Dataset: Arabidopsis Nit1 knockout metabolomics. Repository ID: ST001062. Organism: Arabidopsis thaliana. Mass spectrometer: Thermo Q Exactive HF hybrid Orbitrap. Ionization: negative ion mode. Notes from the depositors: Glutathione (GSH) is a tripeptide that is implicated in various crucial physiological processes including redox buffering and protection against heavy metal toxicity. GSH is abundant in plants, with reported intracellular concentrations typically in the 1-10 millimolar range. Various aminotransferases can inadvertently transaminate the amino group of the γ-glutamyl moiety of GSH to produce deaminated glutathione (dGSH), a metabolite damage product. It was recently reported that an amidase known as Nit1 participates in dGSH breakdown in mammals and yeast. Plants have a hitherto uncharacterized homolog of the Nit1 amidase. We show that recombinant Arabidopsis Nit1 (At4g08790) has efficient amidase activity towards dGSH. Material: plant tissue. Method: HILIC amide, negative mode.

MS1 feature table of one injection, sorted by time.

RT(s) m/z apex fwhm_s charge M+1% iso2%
512 87.777 5.6e5 3 - - -
512 274.973 4.8e5 4 - - -
512 462.041 4.1e5 1 - - -
512 90.031 3.3e5 2 - - -
512 489.169 3.2e5 3 - - -
512 550.070 2.9e5 2 - - -
512 361.139 2.8e5 3 - - -
512 157.036 2.8e5 2 - - -
513 158.020 2.3e6 3 - - -
513 291.070 1.2e6 3 - - -
513 96.959 4.9e5 2 - - -
513 214.986 4.1e5 4 - - -
513 119.034 3.5e5 5 - - -
513 322.060 2.6e5 3 - - -
513 135.029 4.0e6 3 1 5 -
513 166.043 4.0e6 10 - - -
513 221.030 3.3e6 4 1 8 17
513 275.041 2.4e6 4 1 11 -
513 129.018 2.2e6 5 - - -
513 235.046 2.2e6 4 - - -
513 238.043 2.2e6 3 - - -
513 373.084 2.1e6 5 1 7 -
513 234.025 1.4e6 5 1 10 -
513 385.122 1.4e6 3 1 9 -
513 133.019 1.0e6 12 - - -
513 319.031 8.9e5 4 - - -
513 167.044 8.8e5 6 - - -
513 192.023 8.4e5 5 - - -
513 75.007 7.9e5 4 - - -
513 265.057 7.8e5 4 - - -
513 96.968 7.7e5 9 - - -
513 345.046 7.0e5 3 - - -
513 276.036 6.8e5 3 - - -
513 111.008 6.8e5 5 - - -
513 197.989 6.7e5 2 - - -
513 168.990 6.6e5 4 - - -
513 389.058 6.2e5 4 - - -
513 116.006 5.3e5 4 - - -
513 291.036 5.2e5 4 - - -
513 117.018 5.1e5 5 - - -
